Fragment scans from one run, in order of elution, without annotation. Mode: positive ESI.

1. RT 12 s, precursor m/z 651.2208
Ion m/z,relative abundance
105.0339,0.07
337.1057,1.00
338.1025,0.11
445.8701,0.06
493.9196,0.06
540.0122,0.06
558.9439,0.06
572.2896,0.07
602.0169,0.33
622.0270,0.13

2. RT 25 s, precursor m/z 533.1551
Ion m/z,relative abundance
182.0322,0.16
191.0383,0.44
200.0440,0.22
263.0585,0.23
272.0652,0.41
281.0692,0.26
321.0500,0.17
344.0854,0.11
353.0905,0.36
362.0968,1.00

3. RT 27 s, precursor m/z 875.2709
Ion m/z,relative abundance
353.0918,0.04
362.0965,1.00
363.0990,0.07
533.1550,0.11
533.6553,0.05

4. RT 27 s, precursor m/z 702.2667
Ion m/z,relative abundance
145.0488,0.12
163.0598,0.38
263.0616,0.04
272.0653,0.10
281.0685,0.06
325.1136,0.15
353.0897,0.16
362.0962,1.00
363.0999,0.06
365.1055,0.16

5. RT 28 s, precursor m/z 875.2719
Ion m/z,relative abundance
353.0925,0.05
362.0970,1.00
363.0997,0.08
364.0977,0.03
533.1536,0.13
533.6553,0.06
534.1590,0.02

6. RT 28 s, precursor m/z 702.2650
Ion m/z,relative abundance
127.0383,0.04
145.0492,0.09
163.0593,0.35
272.0652,0.08
281.0720,0.07
325.1125,0.15
353.0912,0.12
362.0966,1.00
363.0999,0.06
365.1035,0.14

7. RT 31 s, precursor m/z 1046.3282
Ion m/z,relative abundance
163.0589,0.04
343.1206,0.04
362.0958,1.00
363.0979,0.09
364.0885,0.02
365.1057,0.18
366.1071,0.03
533.1539,0.38
533.6569,0.17
534.1572,0.07

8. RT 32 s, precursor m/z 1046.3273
Ion m/z,relative abundance
163.0605,0.04
325.1134,0.06
343.1228,0.03
362.0967,1.00
363.1001,0.07
365.1059,0.21
533.1548,0.39
533.6547,0.18
534.1608,0.04
704.2107,0.02

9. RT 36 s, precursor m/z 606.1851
Ion m/z,relative abundance
200.0407,0.08
263.0603,0.12
264.0679,0.50
272.0618,0.14
281.0692,0.16
353.0900,0.35
362.0956,1.00
363.0971,0.13
365.1063,0.12
435.1233,0.23

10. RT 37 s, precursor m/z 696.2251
Ion m/z,relative abundance
255.0721,0.16
264.0761,0.55
265.0728,0.10
345.1020,0.51
346.0998,0.13
347.0899,0.10
354.1070,1.00
355.1114,0.19
365.0975,0.20
381.0779,0.32

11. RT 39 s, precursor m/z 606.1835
Ion m/z,relative abundance
191.0401,0.18
200.0419,0.26
263.0601,0.14
264.0729,0.31
272.0651,0.22
281.0694,0.20
353.0929,0.30
362.0973,1.00
363.1011,0.18
365.0998,0.14

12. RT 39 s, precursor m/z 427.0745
Ion m/z,relative abundance
159.0005,0.11
170.9964,0.09
189.0061,0.29
195.0160,0.13
201.0088,0.15
219.0144,0.12
237.0279,0.15
261.0280,0.64
279.0387,1.00
280.0458,0.16

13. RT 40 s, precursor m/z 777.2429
Ion m/z,relative abundance
264.0697,0.16
272.0648,0.06
277.0026,0.12
353.0956,0.06
362.0979,1.00
365.1057,0.06
397.0414,0.10
433.0147,0.22
435.0152,0.08
435.1266,0.54

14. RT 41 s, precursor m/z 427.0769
Ion m/z,relative abundance
98.9740,0.15
170.9946,0.23
177.0097,0.16
189.0043,0.20
191.0406,0.22
219.0152,0.14
237.0290,0.29
261.0266,0.77
279.0384,1.00
280.0470,0.14

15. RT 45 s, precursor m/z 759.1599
Ion m/z,relative abundance
261.0301,0.26
279.0382,0.65
321.0498,0.75
365.1080,0.18
417.0473,0.54
419.0448,0.21
435.0536,0.58
483.1025,1.00
484.1083,0.28
603.1407,0.65

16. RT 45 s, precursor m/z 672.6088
Ion m/z,relative abundance
191.0362,0.25
263.0575,0.24
272.0655,0.41
281.0728,0.22
344.0834,0.31
353.0938,0.58
362.0974,1.00
365.1061,0.23
483.0999,0.23
622.0273,0.21

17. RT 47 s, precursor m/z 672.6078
Ion m/z,relative abundance
191.0355,0.21
263.0623,0.32
272.0638,0.33
279.0396,0.11
281.0762,0.17
321.0531,0.23
344.0842,0.10
353.0906,0.61
362.0969,1.00
622.0291,0.12

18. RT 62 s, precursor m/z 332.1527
Ion m/z,relative abundance
77.0412,0.06
77.0565,0.05
105.0343,0.32
139.9779,0.04
149.0597,1.00
149.0921,0.10
158.9963,0.05
182.0321,0.05
191.0347,0.05
270.9540,0.06

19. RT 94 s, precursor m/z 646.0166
Ion m/z,relative abundance
376.4241,0.08
399.4071,0.10
422.4889,0.07
434.0896,0.07
437.4865,0.06
444.9232,0.07
444.9889,0.07
541.0696,0.07
602.0132,0.14
644.0080,1.00

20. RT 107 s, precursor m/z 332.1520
Ion m/z,relative abundance
105.0349,0.73
117.0004,0.08
149.0597,1.00
150.0633,0.32
161.9525,0.06
229.0373,0.05
295.1880,0.05
313.2053,0.09

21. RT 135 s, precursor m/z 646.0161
Ion m/z,relative abundance
90.9768,0.07
263.0551,0.08
313.2034,0.06
360.8042,0.07
365.1212,0.13
372.9523,0.07
465.0375,0.07
470.9566,0.07
484.2714,0.06
644.0088,1.00

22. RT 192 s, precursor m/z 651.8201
Ion m/z,relative abundance
157.1351,0.21
185.1389,0.08
240.1329,0.18
337.1072,1.00
338.1070,0.16
356.1912,0.09
406.1164,0.07
470.2384,0.08
522.2821,0.09
602.0150,0.16

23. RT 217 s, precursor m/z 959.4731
Ion m/z,relative abundance
183.1488,0.20
189.1201,0.09
211.1431,0.23
286.1747,1.00
287.1784,0.22
337.1113,0.05
385.2427,0.07
622.0228,0.07
858.4023,0.07
858.8913,0.07

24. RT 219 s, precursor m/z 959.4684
Ion m/z,relative abundance
87.1000,0.13
183.1499,0.17
189.1246,0.18
211.1447,0.30
286.1751,1.00
287.1846,0.16
301.1690,0.08
337.1118,0.08
510.9611,0.07
787.8632,0.09

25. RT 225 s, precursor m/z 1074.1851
Ion m/z,relative abundance
159.1183,0.08
197.1291,0.08
211.1412,0.22
212.1618,0.08
286.1740,1.00
287.1870,0.11
337.1112,0.08
673.3980,0.09
846.0482,0.09
979.1186,0.11

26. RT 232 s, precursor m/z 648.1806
Ion m/z,relative abundance
333.0619,1.00
334.0675,0.24
335.0601,0.19
337.1054,0.89
338.1066,0.16
385.0440,0.03

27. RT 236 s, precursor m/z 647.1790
Ion m/z,relative abundance
149.0586,0.07
333.0631,0.75
334.0641,0.31
335.0598,0.11
337.1029,1.00
338.1066,0.12
381.9810,0.06
587.4424,0.06
644.0150,0.12
645.0004,0.08

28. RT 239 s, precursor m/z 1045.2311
Ion m/z,relative abundance
169.1331,0.47
226.0817,0.65
243.1092,0.82
252.1107,0.37
280.1637,0.51
372.1510,1.00
426.2369,0.80
448.2310,0.41
485.2285,0.66
572.3348,0.55

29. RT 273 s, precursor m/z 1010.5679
Ion m/z,relative abundance
169.1334,0.93
171.1105,0.49
197.1271,0.87
205.1176,0.52
280.1655,0.71
325.1866,0.68
396.2215,1.00
426.2383,0.46
509.3096,0.86
622.3883,0.66

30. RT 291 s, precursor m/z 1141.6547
Ion m/z,relative abundance
183.1515,0.29
226.1171,1.00
323.1683,0.29
327.1663,0.38
354.1784,0.32
355.2354,0.34
436.2556,0.41
511.2867,0.44
624.3807,0.39
1051.5900,0.39

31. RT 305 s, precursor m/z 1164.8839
Ion m/z,relative abundance
183.1483,0.54
211.1419,0.34
226.1172,1.00
257.1308,0.22
323.1724,0.24
345.1776,0.52
399.2266,0.24
436.2568,0.38
624.3752,0.27
631.3694,0.25

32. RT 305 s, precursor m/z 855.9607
Ion m/z,relative abundance
183.1494,0.92
198.1233,0.29
211.1426,0.54
226.1185,1.00
323.1705,0.52
327.1667,0.37
339.1972,0.23
354.1745,0.25
436.2582,0.23
640.3660,0.26

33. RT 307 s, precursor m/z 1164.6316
Ion m/z,relative abundance
183.1509,0.43
211.1417,0.57
226.1195,1.00
327.1758,0.26
345.1772,0.27
356.1989,0.27
408.2209,0.27
436.2560,0.36
598.3006,0.29
640.3755,0.29

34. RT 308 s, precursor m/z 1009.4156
Ion m/z,relative abundance
183.1487,0.55
198.1243,0.29
211.1415,0.46
226.1187,1.00
226.1539,0.31
227.1167,0.27
323.1719,0.35
453.2467,0.28
624.3671,0.31
946.5428,0.24

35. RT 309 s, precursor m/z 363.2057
Ion m/z,relative abundance
89.9923,0.02
183.0660,0.09
201.0805,0.15
219.0896,0.21
237.1012,1.00
238.1040,0.05
251.1225,0.02
255.1112,0.08
261.1116,0.04
363.2012,0.04

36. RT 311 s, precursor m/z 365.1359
Ion m/z,relative abundance
142.0457,0.06
183.0676,0.08
201.0793,0.18
219.0931,0.29
220.0928,0.08
223.0852,0.08
237.1010,1.00
238.1092,0.11
255.1147,0.14
363.2156,0.07

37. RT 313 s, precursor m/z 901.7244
Ion m/z,relative abundance
110.0709,0.21
169.1321,0.30
183.1485,0.49
197.1274,0.24
198.1234,0.26
211.1434,0.59
212.1407,0.26
226.1185,1.00
323.1687,0.40
354.1735,0.21

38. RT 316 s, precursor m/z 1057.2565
Ion m/z,relative abundance
115.0854,0.23
183.1476,0.44
203.1203,0.21
211.1426,0.32
226.1182,1.00
245.1307,0.18
436.2588,0.21
453.2428,0.19
466.2479,0.20
507.2295,0.18

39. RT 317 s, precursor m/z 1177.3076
Ion m/z,relative abundance
115.0856,0.25
183.1485,0.35
211.1446,0.52
226.1182,1.00
323.1715,0.26
367.2393,0.27
410.2375,0.31
436.2532,0.41
453.2432,0.37
911.5038,0.27

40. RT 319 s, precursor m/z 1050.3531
Ion m/z,relative abundance
183.1485,0.41
198.1253,0.35
211.1432,0.57
226.1187,1.00
268.1652,0.30
323.1711,0.32
340.1639,0.24
354.1773,0.33
436.2543,0.40
453.2415,0.27

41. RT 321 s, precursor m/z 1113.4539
Ion m/z,relative abundance
183.1474,0.41
198.1227,0.32
211.1427,0.47
226.1179,1.00
227.1218,0.28
309.1535,0.24
323.1700,0.24
327.1642,0.24
367.2372,0.25
436.2544,0.31

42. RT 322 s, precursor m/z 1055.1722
Ion m/z,relative abundance
169.1337,0.20
183.1479,0.51
198.1224,0.30
211.1433,0.28
217.1368,0.19
226.1180,1.00
323.1730,0.23
354.1696,0.21
436.2613,0.20
624.3679,0.22

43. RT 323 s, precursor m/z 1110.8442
Ion m/z,relative abundance
183.1482,0.57
211.1423,0.63
226.1181,1.00
323.1684,0.24
354.1748,0.28
367.2379,0.25
410.2380,0.23
436.2542,0.22
453.2415,0.34
624.3774,0.28

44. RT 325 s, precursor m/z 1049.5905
Ion m/z,relative abundance
169.1326,0.24
183.1482,0.45
197.1285,0.41
211.1438,0.49
226.1192,1.00
323.1714,0.25
410.2393,0.24
436.2574,0.24
453.2425,0.26
624.3655,0.32

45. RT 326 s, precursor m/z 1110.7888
Ion m/z,relative abundance
169.1317,0.50
183.1502,0.34
226.1169,1.00
245.1292,0.21
268.1642,0.31
354.1754,0.32
410.2398,0.23
436.2512,0.24
453.2472,0.32
624.3682,0.22

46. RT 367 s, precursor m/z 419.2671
Ion m/z,relative abundance
211.1010,0.12
229.1107,0.16
247.1211,0.50
248.1259,0.05
265.1321,1.00
266.1353,0.10
283.1437,0.14
401.2587,0.03
419.2679,0.02

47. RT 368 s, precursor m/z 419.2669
Ion m/z,relative abundance
211.1001,0.14
229.1116,0.18
247.1207,0.54
248.1277,0.05
265.1326,1.00
266.1367,0.10
283.1457,0.15
284.1459,0.02
419.2694,0.03

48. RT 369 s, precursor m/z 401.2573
Ion m/z,relative abundance
187.0295,0.05
211.1003,0.06
229.1103,0.15
247.0793,0.05
247.1207,0.50
249.1558,0.15
265.1333,1.00
266.1333,0.13
283.1492,0.05
291.1680,0.06

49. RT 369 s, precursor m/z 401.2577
Ion m/z,relative abundance
211.0993,0.15
229.1116,0.13
247.1211,0.57
248.1270,0.06
249.1548,0.07
265.1306,1.00
266.1405,0.06
267.1303,0.05
283.1486,0.07
286.9746,0.05

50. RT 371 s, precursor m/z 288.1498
Ion m/z,relative abundance
84.9658,0.06
190.9579,0.09
205.0410,0.06
211.0981,0.28
229.1111,0.25
247.1212,0.58
248.1242,0.08
251.1593,0.06
265.1313,1.00
283.1433,0.06

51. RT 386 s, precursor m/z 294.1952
Ion m/z,relative abundance
118.9994,0.10
131.0011,0.34
149.0107,0.26
167.0211,0.30
223.0482,0.08
239.1306,0.20
257.1419,0.32
258.1450,0.08
275.1516,1.00
276.1554,0.12

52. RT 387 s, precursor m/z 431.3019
Ion m/z,relative abundance
131.0002,0.32
149.0114,0.30
167.0227,0.52
203.1112,0.48
223.0491,1.00
275.1529,0.96
293.1647,0.46
294.1942,0.50
331.1788,0.60
349.1894,0.82

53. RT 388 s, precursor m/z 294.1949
Ion m/z,relative abundance
112.9913,0.06
116.9869,0.08
131.0017,0.38
149.0113,0.33
167.0227,0.36
223.0464,0.06
239.1341,0.27
257.1430,0.36
275.1524,1.00
276.1581,0.13

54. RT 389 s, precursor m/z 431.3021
Ion m/z,relative abundance
131.0029,0.28
149.0113,0.66
167.0218,1.00
203.1093,0.49
223.0505,0.89
275.1509,0.69
293.1650,0.78
294.1912,0.32
331.1796,0.73
349.1889,0.50

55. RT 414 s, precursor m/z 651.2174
Ion m/z,relative abundance
211.1024,0.07
319.2000,0.15
337.1051,1.00
337.2105,0.08
338.1147,0.24
338.2033,0.07
356.2116,0.10
436.6655,0.07
522.3677,0.08
622.0214,0.08

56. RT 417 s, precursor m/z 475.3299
Ion m/z,relative abundance
239.1334,0.11
257.1420,0.19
258.1454,0.02
275.1530,1.00
276.1573,0.11
293.1628,0.46
294.1671,0.08
311.1712,0.06
457.3198,0.03

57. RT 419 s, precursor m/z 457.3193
Ion m/z,relative abundance
239.1326,0.12
257.1428,0.19
258.1487,0.03
275.1535,1.00
276.1561,0.13
277.1534,0.03
277.1839,0.05
293.1629,0.43
294.1679,0.06
311.1751,0.05

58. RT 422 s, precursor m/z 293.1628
Ion m/z,relative abundance
235.0892,0.03
239.1325,0.20
240.1364,0.07
257.1397,0.44
275.1520,1.00
275.2554,0.03
276.1557,0.09
277.1611,0.05
277.1853,0.04
293.1625,0.63

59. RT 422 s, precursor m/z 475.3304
Ion m/z,relative abundance
239.1326,0.18
240.1347,0.02
257.1421,0.24
275.1530,1.00
276.1542,0.14
293.1648,0.44
294.1720,0.06
311.1765,0.05
475.3318,0.03

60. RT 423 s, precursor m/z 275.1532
Ion m/z,relative abundance
122.0723,0.03
141.0228,0.05
153.0247,0.02
239.1310,0.24
240.1363,0.04
241.1445,0.02
257.1446,0.36
258.1397,0.03
259.0492,0.02
275.1536,1.00

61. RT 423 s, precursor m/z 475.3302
Ion m/z,relative abundance
239.1301,0.09
257.1407,0.28
258.1426,0.03
275.1528,1.00
276.1575,0.15
279.0395,0.03
293.1630,0.49
294.1710,0.06
298.1766,0.02
311.1751,0.05

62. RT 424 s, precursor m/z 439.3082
Ion m/z,relative abundance
95.0872,0.05
141.0719,0.04
239.1346,0.17
257.1438,0.26
260.9098,0.04
275.1527,1.00
293.1621,0.43
294.1642,0.08
309.9815,0.04
325.0980,0.06

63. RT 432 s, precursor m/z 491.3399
Ion m/z,relative abundance
131.0032,0.13
252.1268,0.08
265.1489,0.48
283.1586,0.64
284.1655,0.17
301.1695,1.00
302.1714,0.11
303.1810,0.18
304.1839,0.12
359.2099,0.08

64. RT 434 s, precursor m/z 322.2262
Ion m/z,relative abundance
130.9999,0.34
149.0132,0.34
167.0219,0.28
185.0331,0.07
211.2045,0.08
223.0470,0.14
267.1636,0.41
285.1723,0.38
303.1833,1.00
304.1921,0.10

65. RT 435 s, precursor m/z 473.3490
Ion m/z,relative abundance
167.0212,0.30
217.1299,0.23
223.0491,0.46
267.1653,0.22
285.1734,0.35
303.1836,1.00
304.1876,0.23
359.2104,0.32
377.2250,0.26
473.3446,0.23

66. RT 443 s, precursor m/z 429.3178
Ion m/z,relative abundance
90.9023,0.04
142.0389,0.04
215.0295,0.04
242.0333,0.04
256.0045,0.04
279.0380,0.07
317.1785,0.05
335.3914,0.07
362.1565,0.05
429.3194,1.00

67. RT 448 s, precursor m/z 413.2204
Ion m/z,relative abundance
82.9438,0.08
130.9990,0.11
197.0087,0.14
203.0363,0.10
293.1791,0.43
309.1686,0.09
311.1903,1.00
312.1957,0.17
329.2015,0.83
330.2072,0.17

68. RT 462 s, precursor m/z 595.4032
Ion m/z,relative abundance
301.2013,0.03
317.1792,0.67
318.1806,0.13
335.1885,1.00
336.1928,0.18
353.2030,0.03

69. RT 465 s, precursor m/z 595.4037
Ion m/z,relative abundance
301.1960,0.02
317.1793,0.71
318.1840,0.09
335.1878,1.00
336.1945,0.23
337.1770,0.02
353.2068,0.02
590.5209,0.02

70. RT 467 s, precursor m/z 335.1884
Ion m/z,relative abundance
131.0021,0.23
149.0093,0.17
151.0029,0.19
155.0000,0.16
157.0142,0.17
174.9886,0.40
185.0160,0.18
317.1805,1.00
318.1780,0.24
335.1862,0.89

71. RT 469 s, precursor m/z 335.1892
Ion m/z,relative abundance
131.0001,0.12
149.0614,0.13
150.0682,0.14
166.9972,0.10
169.0164,0.19
189.0043,0.13
219.8677,0.12
317.1768,0.68
318.1746,0.11
335.1891,1.00

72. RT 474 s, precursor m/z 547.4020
Ion m/z,relative abundance
293.1775,0.23
294.1839,0.06
311.1897,1.00
312.1964,0.13
313.1863,0.02
329.1995,0.88
330.2040,0.17
331.2047,0.03

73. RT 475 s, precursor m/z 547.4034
Ion m/z,relative abundance
293.1788,0.27
294.1823,0.02
311.1890,1.00
312.1918,0.22
326.1645,0.02
329.1997,0.90
330.2043,0.09
331.2121,0.06
337.0972,0.02
404.4888,0.02

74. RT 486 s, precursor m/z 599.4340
Ion m/z,relative abundance
319.1943,0.28
320.2000,0.05
321.2278,0.02
337.2048,1.00
338.2094,0.17
355.2153,0.19
356.2167,0.05

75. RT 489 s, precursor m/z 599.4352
Ion m/z,relative abundance
319.1948,0.20
320.1985,0.06
337.2057,1.00
338.2081,0.19
339.2069,0.02
355.2159,0.20
356.2183,0.04

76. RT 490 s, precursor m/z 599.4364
Ion m/z,relative abundance
319.1963,0.20
320.1962,0.03
337.2052,1.00
338.2108,0.18
339.2259,0.02
355.2147,0.19
356.2160,0.03

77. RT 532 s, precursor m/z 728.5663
Ion m/z,relative abundance
86.0963,0.09
111.1189,0.05
170.0692,0.06
184.0725,1.00
307.3033,0.11
337.2725,0.31
338.2768,0.19
339.2873,0.12
365.1082,0.06
542.4935,0.07

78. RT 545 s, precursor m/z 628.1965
Ion m/z,relative abundance
223.0645,0.63
225.0444,0.31
285.0102,0.33
286.0098,0.15
299.0646,0.37
300.0669,0.19
355.0670,1.00
356.0699,0.26
359.0262,0.27
361.0240,0.18

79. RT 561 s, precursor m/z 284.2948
Ion m/z,relative abundance
115.9643,0.15
192.8750,0.22
201.1326,0.17
202.8619,0.25
210.8829,0.17
228.8960,0.19
231.9022,0.14
238.8745,0.12
266.2915,0.26
284.2977,1.00

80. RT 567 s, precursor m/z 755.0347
Ion m/z,relative abundance
115.0751,0.07
163.1476,0.08
184.0728,1.00
233.1741,0.12
269.2250,0.08
361.2751,0.17
362.2854,0.07
389.2521,0.12
425.3139,0.07
571.5290,0.08

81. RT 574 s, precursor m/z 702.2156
Ion m/z,relative abundance
184.0718,0.29
223.0606,0.72
225.0428,0.47
285.0067,0.32
299.0599,0.91
355.0703,1.00
356.0714,0.31
359.0298,0.79
371.1024,0.43
429.0899,0.29

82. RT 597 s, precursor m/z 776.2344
Ion m/z,relative abundance
223.0651,0.30
281.0547,0.19
299.0633,0.59
355.0705,1.00
356.0737,0.40
357.0666,0.17
359.0284,0.47
360.0284,0.19
371.1001,0.16
429.0879,0.26

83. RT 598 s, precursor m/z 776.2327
Ion m/z,relative abundance
223.0630,0.26
285.0132,0.22
299.0607,0.58
355.0699,1.00
356.0731,0.30
359.0287,0.37
360.0291,0.17
371.1012,0.24
373.0815,0.19
429.0874,0.25

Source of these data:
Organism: Homo sapiens
Acquired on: maXis
Material: breast milk
Clinical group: healthy
Extract: methanol-water (4:1)
Method: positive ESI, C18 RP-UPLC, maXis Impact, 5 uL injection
